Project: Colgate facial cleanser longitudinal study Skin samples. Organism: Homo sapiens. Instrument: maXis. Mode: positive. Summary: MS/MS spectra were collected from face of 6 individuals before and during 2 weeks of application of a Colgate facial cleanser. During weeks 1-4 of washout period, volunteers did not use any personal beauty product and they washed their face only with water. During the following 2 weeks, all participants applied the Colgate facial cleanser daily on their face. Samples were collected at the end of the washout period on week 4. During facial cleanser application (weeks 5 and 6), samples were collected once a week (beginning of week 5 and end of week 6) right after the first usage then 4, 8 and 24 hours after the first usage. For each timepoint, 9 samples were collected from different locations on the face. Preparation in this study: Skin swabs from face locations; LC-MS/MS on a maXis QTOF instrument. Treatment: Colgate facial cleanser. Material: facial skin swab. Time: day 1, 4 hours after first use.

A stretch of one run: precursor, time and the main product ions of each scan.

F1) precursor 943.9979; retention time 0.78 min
170.0162 / 100, 340.0097 / 98, 361.0523 / 68, 390.1398 / 89, 421.0675 / 68, 428.8924 / 77, 464.1999 / 86, 472.9153 / 89, 474.9658 / 94, 489.0206 / 68, 489.9465 / 66, 605.2876 / 37, 608.7717 / 58, 644.0366 / 52, 675.9834 / 52, 677.9815 / 58, 700.9504 / 82, 705.9179 / 40, 789.9201 / 42, 921.9540 / 68, 922.0837 / 51, 928.9026 / 18, 932.9532 / 22, 941.5170 / 65

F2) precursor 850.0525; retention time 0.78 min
236.9725 / 7, 240.0044 / 7, 247.9267 / 19, 328.9673 / 8, 411.9458 / 7, 416.9495 / 10, 427.1479 / 7, 431.9453 / 9, 431.9831 / 9, 436.9281 / 6, 452.9430 / 6, 456.9559 / 6, 460.9791 / 6, 483.9795 / 6, 495.9789 / 7, 523.9720 / 16, 543.9547 / 7, 563.9668 / 7, 583.9646 / 11, 626.3250 / 7, 632.9784 / 7, 635.9872 / 8, 675.9631 / 15, 676.0023 / 22, 676.9982 / 11, 807.9990 / 100, 809.0018 / 25, 809.0810 / 6

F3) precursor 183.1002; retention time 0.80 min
95.0450 / 8, 95.0871 / 11, 97.0591 / 11, 97.9650 / 9, 97.9909 / 10, 113.9640 / 7, 123.0425 / 9, 131.9633 / 10, 131.9854 / 9, 137.1182 / 9, 141.9599 / 7, 142.9526 / 8, 158.9807 / 11, 159.9681 / 47, 160.9651 / 5, 165.0759 / 5, 165.0880 / 7, 177.9810 / 12, 183.0994 / 100

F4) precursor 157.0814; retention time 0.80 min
110.0679 / 29, 117.0893 / 5, 124.9998 / 13, 157.0850 / 100

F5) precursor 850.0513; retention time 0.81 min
175.9884 / 4, 185.9436 / 3, 226.9143 / 3, 227.9194 / 4, 228.9057 / 4, 230.9368 / 3, 236.9602 / 3, 245.9380 / 9, 279.1249 / 3, 299.9283 / 5, 329.1534 / 3, 359.9550 / 5, 361.9349 / 3, 364.9561 / 3, 451.9629 / 5, 452.9495 / 3, 543.9716 / 3, 583.9666 / 9, 584.0029 / 6, 635.9694 / 5, 655.9575 / 6, 675.9761 / 16, 808.0032 / 100, 808.3774 / 3, 809.0026 / 20, 809.9921 / 4, 810.0146 / 4, 850.0488 / 46

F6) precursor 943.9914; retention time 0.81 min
134.0556 / 100, 213.0751 / 66, 215.0942 / 82, 368.2105 / 64, 444.1250 / 54, 453.9367 / 54, 658.0046 / 67, 675.3732 / 40, 689.2342 / 27, 726.8835 / 36, 789.9963 / 72, 804.1506 / 66, 901.9651 / 37, 902.0087 / 27

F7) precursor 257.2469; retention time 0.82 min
81.0745 / 6, 95.0819 / 18, 123.1200 / 14, 145.1255 / 13, 149.1098 / 12, 155.1360 / 19, 159.1081 / 8, 163.0801 / 21, 177.1595 / 4, 195.1425 / 10, 198.0883 / 12, 215.0315 / 12, 220.0016 / 4, 228.1641 / 13, 238.2291 / 15, 239.1602 / 12, 239.1929 / 9, 240.9113 / 9, 257.2437 / 100

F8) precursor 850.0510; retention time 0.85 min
227.0759 / 3, 232.9310 / 4, 245.9355 / 9, 247.0120 / 3, 248.9151 / 5, 299.9294 / 4, 303.9208 / 4, 319.9274 / 7, 319.9554 / 4, 320.9174 / 3, 359.9525 / 4, 388.9963 / 3, 411.9496 / 3, 431.9435 / 3, 432.9365 / 3, 442.9483 / 3, 452.2181 / 3, 471.9449 / 3, 512.0007 / 3, 543.9517 / 3, 563.9770 / 11, 609.0049 / 3, 635.9756 / 3, 655.9684 / 12, 675.9837 / 30, 808.0048 / 100, 809.0108 / 20, 850.0526 / 47

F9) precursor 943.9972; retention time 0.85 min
269.1127 / 8, 276.1231 / 3, 290.9788 / 7, 320.9078 / 9, 344.2379 / 8, 421.0101 / 6, 446.9911 / 10, 514.0635 / 8, 524.9411 / 8, 549.9251 / 7, 565.9612 / 5, 666.0006 / 6, 684.9575 / 3, 699.8480 / 4, 746.0554 / 6, 897.6733 / 6, 932.5850 / 3, 943.9944 / 100

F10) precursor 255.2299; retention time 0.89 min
100.1222 / 41, 111.0783 / 33, 115.0728 / 49, 127.1464 / 26, 135.1165 / 31, 139.1436 / 22, 143.0939 / 25, 155.1684 / 27, 161.1358 / 43, 163.0789 / 49, 171.1382 / 34, 174.9653 / 38, 177.1620 / 48, 179.1815 / 36, 182.1640 / 36, 185.1522 / 38, 195.1689 / 23, 195.2057 / 39, 199.1711 / 83, 201.1769 / 30, 212.0065 / 39, 215.1991 / 35, 219.2130 / 76, 235.9899 / 59, 237.2160 / 79, 239.1355 / 64, 253.0101 / 38, 255.2273 / 100

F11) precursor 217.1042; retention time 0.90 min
157.0847 / 95, 170.1115 / 100, 174.9489 / 90, 181.1577 / 77, 183.0946 / 44, 194.9540 / 84, 203.1282 / 63

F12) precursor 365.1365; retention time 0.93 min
149.0201 / 6, 186.0898 / 9, 189.0794 / 10, 193.0872 / 3, 205.1009 / 10, 205.1483 / 15, 207.0708 / 8, 247.1102 / 6, 297.1746 / 7, 299.1508 / 10, 300.1075 / 7, 302.1572 / 8, 306.2630 / 11, 340.1598 / 2, 350.1204 / 7, 363.1515 / 8, 365.1404 / 100

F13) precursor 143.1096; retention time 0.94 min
85.0674 / 29, 107.0846 / 50, 125.0591 / 23, 125.0934 / 57, 143.1104 / 100

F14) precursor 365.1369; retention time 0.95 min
188.0728 / 9, 244.1321 / 13, 282.1408 / 10, 299.1414 / 10, 319.1671 / 11, 327.1691 / 15, 357.2162 / 7, 359.2502 / 12, 360.1819 / 11, 363.0827 / 11, 365.1413 / 100

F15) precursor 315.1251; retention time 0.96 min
106.0512 / 7, 121.0995 / 8, 149.0614 / 100, 150.0622 / 6, 157.0895 / 11, 158.0867 / 7, 176.0713 / 7, 203.0487 / 7, 266.2193 / 6, 269.1410 / 9, 269.7242 / 4, 281.1838 / 9, 297.1712 / 6, 297.2827 / 10, 303.1908 / 6, 313.1865 / 16

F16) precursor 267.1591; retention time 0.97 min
97.1041 / 14, 123.1178 / 19, 132.1048 / 13, 157.0976 / 8, 209.0813 / 9, 221.1140 / 12, 225.0552 / 7, 233.2270 / 16, 235.2043 / 13, 245.0062 / 14, 249.1457 / 12, 267.1552 / 100

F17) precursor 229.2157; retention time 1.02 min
86.0952 / 94, 97.0964 / 87, 164.0308 / 34, 166.1222 / 51, 169.1237 / 60, 173.1505 / 73, 181.1585 / 41, 183.1247 / 76, 193.1250 / 73, 200.9779 / 83, 204.0721 / 43, 210.8826 / 74, 211.1313 / 100, 213.1046 / 71

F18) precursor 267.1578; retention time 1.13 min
95.0839 / 21, 125.1269 / 17, 135.0871 / 19, 178.1167 / 11, 207.0933 / 6, 243.0371 / 16, 247.2355 / 10, 248.2446 / 16, 249.2208 / 12, 251.2339 / 17, 267.1542 / 100

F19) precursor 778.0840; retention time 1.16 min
227.0771 / 8, 227.9314 / 15, 236.9490 / 11, 237.9403 / 15, 293.1808 / 18, 317.9351 / 17, 324.0856 / 7, 326.1190 / 11, 349.1997 / 20, 449.9816 / 14, 458.0369 / 12, 497.3196 / 8, 524.1971 / 5, 540.1389 / 13, 551.0433 / 5, 561.9858 / 17, 582.5164 / 8, 588.1683 / 7, 626.6876 / 12, 669.1744 / 14, 679.8884 / 13, 693.9958 / 100, 694.9861 / 17, 735.9810 / 13, 736.0437 / 73, 737.0325 / 7, 738.0323 / 7, 778.0801 / 28

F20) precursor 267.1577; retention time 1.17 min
165.0928 / 30, 168.1102 / 25, 171.0802 / 32, 207.0611 / 18, 209.0446 / 24, 210.0783 / 17, 217.0178 / 19, 249.0768 / 24, 249.1520 / 13, 249.1857 / 25, 250.1891 / 16, 252.1310 / 17, 267.1553 / 100

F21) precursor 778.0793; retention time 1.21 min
183.1084 / 9, 217.0626 / 9, 221.0765 / 11, 243.9330 / 12, 245.9432 / 14, 248.9203 / 23, 257.1392 / 14, 283.1613 / 12, 297.9283 / 11, 329.2006 / 9, 361.9648 / 7, 407.0016 / 7, 433.0209 / 7, 449.9509 / 7, 513.9515 / 6, 549.4322 / 9, 561.9717 / 11, 562.9910 / 5, 563.9591 / 7, 603.0663 / 8, 676.9468 / 20, 693.9999 / 100, 695.0024 / 15, 696.9868 / 7, 736.0394 / 28, 737.0369 / 5, 743.4346 / 5, 778.0792 / 47

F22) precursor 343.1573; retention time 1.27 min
95.0829 / 4, 106.0372 / 17, 116.0724 / 18, 163.0746 / 100, 183.1007 / 63, 183.1940 / 4, 184.1045 / 14, 213.1393 / 4, 217.0740 / 15, 279.0966 / 12, 285.1388 / 8, 296.0680 / 10, 297.1742 / 13, 317.1973 / 4, 319.1605 / 5, 341.1512 / 8

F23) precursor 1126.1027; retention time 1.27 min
146.0573 / 4, 159.0892 / 4, 188.0704 / 63, 189.0823 / 6, 203.0571 / 6, 205.0971 / 100, 206.1020 / 6, 207.0985 / 2, 241.0754 / 4, 251.1234 / 2, 255.1548 / 5, 279.1417 / 5, 419.3234 / 3, 500.1903 / 3, 645.9824 / 2, 683.3284 / 3, 688.9473 / 2, 741.2343 / 3, 757.8341 / 4, 807.9893 / 3, 838.9023 / 3, 893.9428 / 4, 922.0073 / 28, 923.0090 / 8, 924.0243 / 3, 925.0309 / 2, 947.0178 / 3, 1110.9777 / 2

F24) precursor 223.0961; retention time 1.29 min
121.0998 / 100, 143.1016 / 57, 149.1041 / 93, 166.0832 / 50, 184.0995 / 66, 202.0719 / 28

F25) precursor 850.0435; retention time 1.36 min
167.9404 / 3, 175.9874 / 3, 210.9305 / 2, 221.9452 / 2, 247.9281 / 2, 248.9169 / 4, 276.9861 / 2, 277.9448 / 2, 295.0165 / 2, 320.9274 / 3, 348.9768 / 3, 360.9387 / 2, 414.9745 / 2, 446.8643 / 3, 451.9666 / 3, 462.0041 / 5, 521.9552 / 3, 523.9662 / 5, 552.0104 / 4, 563.9754 / 8, 573.0696 / 2, 575.0828 / 2, 583.9757 / 5, 584.9650 / 2, 675.9872 / 13, 807.9996 / 100, 809.0017 / 17, 850.0431 / 28

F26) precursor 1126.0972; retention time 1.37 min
188.0699 / 50, 205.0958 / 100, 206.0971 / 10, 208.0617 / 2, 227.0664 / 2, 250.0583 / 3, 280.1304 / 2, 321.9268 / 3, 433.9451 / 2, 677.9938 / 3, 922.0111 / 27, 922.9913 / 3, 923.0206 / 4, 944.0093 / 2, 1089.9121 / 3

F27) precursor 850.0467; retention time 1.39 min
155.9817 / 4, 245.9417 / 3, 317.9486 / 4, 319.9405 / 4, 339.9448 / 3, 359.9286 / 3, 368.9808 / 3, 369.1125 / 3, 370.0113 / 4, 388.9870 / 4, 389.9648 / 3, 451.9592 / 7, 480.0126 / 3, 563.9545 / 7, 583.9843 / 5, 592.0108 / 5, 627.9792 / 5, 636.0074 / 3, 655.9666 / 3, 675.9872 / 20, 676.9947 / 4, 678.9706 / 3, 695.9761 / 3, 805.1119 / 4, 808.0015 / 100, 809.0005 / 17, 809.9989 / 4, 850.0496 / 46

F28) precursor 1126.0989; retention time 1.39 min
117.0599 / 2, 159.0890 / 3, 188.0702 / 38, 189.0730 / 5, 205.0971 / 100, 206.0993 / 7, 208.1021 / 2, 449.1551 / 3, 451.9489 / 2, 483.1960 / 2, 503.9407 / 2, 534.0090 / 3, 922.0005 / 21, 923.0161 / 5

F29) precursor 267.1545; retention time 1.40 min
163.1102 / 46, 209.1133 / 33, 227.1988 / 46, 249.0941 / 53, 265.1454 / 34, 265.2493 / 100

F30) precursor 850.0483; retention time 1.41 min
173.9813 / 3, 175.9936 / 3, 222.9540 / 3, 228.9070 / 3, 234.9660 / 5, 248.9190 / 3, 271.9245 / 3, 291.9362 / 3, 319.9417 / 6, 348.9768 / 3, 431.9494 / 7, 463.0087 / 3, 543.9637 / 5, 550.3974 / 3, 551.9418 / 3, 563.1312 / 3, 563.9632 / 11, 564.9701 / 3, 583.9727 / 5, 586.9502 / 3, 593.9903 / 3, 655.9830 / 4, 675.9763 / 18, 694.0067 / 4, 696.0020 / 3, 808.0008 / 100, 809.0029 / 19, 850.0463 / 35

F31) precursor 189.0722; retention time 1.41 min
98.9789 / 5, 118.0624 / 14, 127.1114 / 16, 144.0777 / 27, 146.0599 / 100, 147.0654 / 13, 170.0627 / 35, 189.0704 / 34

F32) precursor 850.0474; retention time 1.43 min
175.9902 / 4, 238.9555 / 3, 254.9649 / 3, 278.9803 / 4, 281.9718 / 3, 290.0117 / 4, 299.9198 / 5, 319.9356 / 6, 339.9390 / 6, 357.9524 / 3, 359.9459 / 5, 391.9394 / 3, 419.0928 / 4, 431.9584 / 3, 451.9638 / 3, 452.9539 / 2, 523.9501 / 4, 539.1840 / 2, 543.9564 / 11, 563.9794 / 5, 583.9619 / 3, 636.9776 / 3, 655.9890 / 5, 675.9850 / 10, 808.0018 / 100, 809.0065 / 18, 810.0012 / 9, 850.0480 / 34

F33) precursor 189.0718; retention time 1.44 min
96.0911 / 50, 111.1258 / 50, 118.0647 / 49, 129.9588 / 46, 144.0827 / 31, 146.0563 / 100, 147.0606 / 27, 147.9519 / 30, 148.9746 / 61, 165.1581 / 52, 171.0608 / 26, 189.0746 / 70

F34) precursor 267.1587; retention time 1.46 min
95.0862 / 76, 97.1062 / 100, 121.0998 / 61, 173.0811 / 66, 231.0781 / 55, 232.1328 / 53, 233.0478 / 55, 233.2269 / 67, 249.1656 / 60, 251.1660 / 49

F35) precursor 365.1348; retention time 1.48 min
119.0831 / 19, 145.0211 / 28, 167.0671 / 100, 183.0975 / 21, 201.1050 / 28, 230.0528 / 26, 239.2402 / 40, 246.9246 / 9, 250.1101 / 29, 281.1195 / 28, 319.1591 / 60, 320.1473 / 18, 321.1212 / 19, 330.1283 / 24, 333.1355 / 20, 346.9877 / 18, 363.2292 / 12, 363.2539 / 33

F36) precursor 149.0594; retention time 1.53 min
132.0032 / 13, 149.0586 / 100

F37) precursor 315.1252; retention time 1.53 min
105.0320 / 24, 109.0937 / 12, 149.0580 / 100, 150.0698 / 35, 183.0993 / 14, 209.1006 / 11, 242.0887 / 12, 277.9868 / 14, 291.1637 / 10, 299.1268 / 12, 303.1866 / 7, 313.0523 / 8, 313.1610 / 12

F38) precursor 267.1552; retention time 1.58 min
83.0494 / 15, 95.0823 / 13, 143.1149 / 17, 167.1058 / 13, 169.1063 / 18, 174.0993 / 6, 191.0747 / 8, 191.1374 / 6, 191.1792 / 12, 215.1423 / 12, 222.1527 / 14, 233.1136 / 12, 233.1530 / 14, 249.1123 / 26, 249.1429 / 17, 249.1784 / 4, 251.2343 / 12, 267.1587 / 100

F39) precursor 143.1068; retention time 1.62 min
89.9608 / 4, 99.0801 / 18, 107.0833 / 12, 113.9663 / 8, 125.0965 / 9, 131.9753 / 12, 143.1045 / 100

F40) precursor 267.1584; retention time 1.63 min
109.0980 / 9, 129.0919 / 8, 165.0881 / 8, 183.0987 / 3, 207.0565 / 2, 219.1270 / 3, 233.2011 / 11, 243.0594 / 4, 249.1512 / 11, 267.1559 / 100

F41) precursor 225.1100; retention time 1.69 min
93.0731 / 20, 97.1006 / 10, 105.0363 / 9, 113.0688 / 25, 123.0451 / 15, 136.0393 / 11, 159.9673 / 9, 177.9877 / 16, 183.9346 / 21, 189.1631 / 14, 191.1886 / 23, 201.9670 / 16, 203.0650 / 18, 209.1618 / 15, 225.1098 / 100

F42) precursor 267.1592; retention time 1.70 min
123.0796 / 19, 133.0937 / 15, 171.0790 / 22, 185.0490 / 24, 191.0894 / 12, 221.1518 / 23, 222.0190 / 14, 227.0935 / 9, 231.1447 / 18, 236.0903 / 13, 245.0429 / 16, 248.1369 / 27, 249.1386 / 14, 249.1524 / 21, 251.1700 / 16, 267.1560 / 100

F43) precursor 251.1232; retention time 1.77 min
173.0941 / 66, 196.1414 / 80, 209.0808 / 68, 232.0619 / 77, 232.1187 / 100

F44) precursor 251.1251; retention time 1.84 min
115.9568 / 9, 137.0977 / 32, 175.1095 / 16, 190.1225 / 20, 192.1399 / 27, 193.0865 / 21, 207.1323 / 48, 215.1340 / 16, 217.1481 / 23, 229.0695 / 4, 233.2189 / 25, 235.2021 / 17, 251.1281 / 100

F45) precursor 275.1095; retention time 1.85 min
116.0393 / 8, 120.0731 / 9, 143.1068 / 7, 158.0269 / 11, 160.1174 / 8, 162.0408 / 40, 179.0076 / 8, 184.0608 / 3, 185.0375 / 13, 190.0518 / 7, 197.1831 / 6, 199.1540 / 8, 213.1596 / 5, 225.0835 / 12, 229.1184 / 6, 239.0912 / 5, 239.1656 / 8, 247.0854 / 12, 251.0727 / 5, 253.0064 / 6, 257.1065 / 6, 259.1508 / 2, 275.1088 / 100

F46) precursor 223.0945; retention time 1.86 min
109.0984 / 17, 134.0898 / 6, 177.0562 / 10, 184.0750 / 12, 223.0948 / 100

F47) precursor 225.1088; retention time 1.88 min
107.0808 / 57, 109.1090 / 44, 116.9723 / 80, 123.0774 / 81, 123.1164 / 52, 141.9578 / 100, 151.1443 / 80, 159.9646 / 73, 166.0507 / 41, 177.0571 / 57, 178.1252 / 53, 189.1672 / 60, 207.1040 / 95

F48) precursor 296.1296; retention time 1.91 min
109.0677 / 23, 120.0802 / 42, 133.0896 / 22, 137.1300 / 14, 139.1138 / 14, 149.0717 / 11, 150.1302 / 17, 159.1223 / 17, 166.0874 / 82, 167.0809 / 13, 168.0818 / 31, 175.0728 / 16, 182.0787 / 16, 183.1053 / 11, 184.0738 / 10, 186.0950 / 100, 193.1545 / 13, 196.1419 / 18, 225.1134 / 25, 232.1002 / 19, 253.0612 / 19, 256.0277 / 16, 257.2492 / 54, 261.0546 / 20, 278.1070 / 7, 278.2244 / 10, 280.0846 / 17, 293.1707 / 22

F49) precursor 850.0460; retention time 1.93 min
90.0483 / 4, 227.9312 / 4, 231.9134 / 3, 248.9151 / 3, 292.0769 / 4, 299.9274 / 3, 302.0721 / 3, 319.9366 / 3, 337.9514 / 3, 346.9868 / 5, 391.6762 / 4, 413.9214 / 4, 424.1461 / 4, 427.1118 / 3, 432.9377 / 4, 501.1467 / 4, 543.9599 / 4, 563.9637 / 6, 582.2737 / 4, 583.9658 / 7, 619.3431 / 4, 675.9800 / 12, 676.9891 / 6, 695.9772 / 4, 807.9998 / 100, 809.0015 / 15, 809.9957 / 5, 850.0500 / 33

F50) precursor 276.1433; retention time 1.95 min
95.1162 / 6, 107.0829 / 19, 116.0367 / 32, 119.0892 / 35, 123.0824 / 18, 134.0461 / 21, 159.0907 / 30, 162.0394 / 48, 166.9791 / 22, 174.9757 / 13, 191.0861 / 8, 195.1071 / 13, 202.0799 / 16, 206.0897 / 17, 215.1469 / 13, 223.1240 / 10, 230.1442 / 16, 231.1203 / 22, 239.1464 / 18, 242.1401 / 14, 271.0576 / 18, 276.1419 / 100

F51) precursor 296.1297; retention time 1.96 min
102.0917 / 10, 120.0821 / 85, 123.1163 / 11, 125.0944 / 12, 131.1042 / 15, 135.9956 / 8, 136.0741 / 17, 139.1098 / 8, 158.0936 / 10, 166.0905 / 100, 167.0921 / 8, 186.0902 / 7, 195.0192 / 16, 204.1016 / 10, 207.1204 / 13, 235.1154 / 8, 238.1377 / 10, 251.1980 / 6, 255.2211 / 5, 257.2454 / 20, 257.7798 / 3, 259.1991 / 10, 265.2578 / 11, 277.1435 / 11, 278.1008 / 20, 278.1432 / 10, 281.1092 / 9, 294.0988 / 14
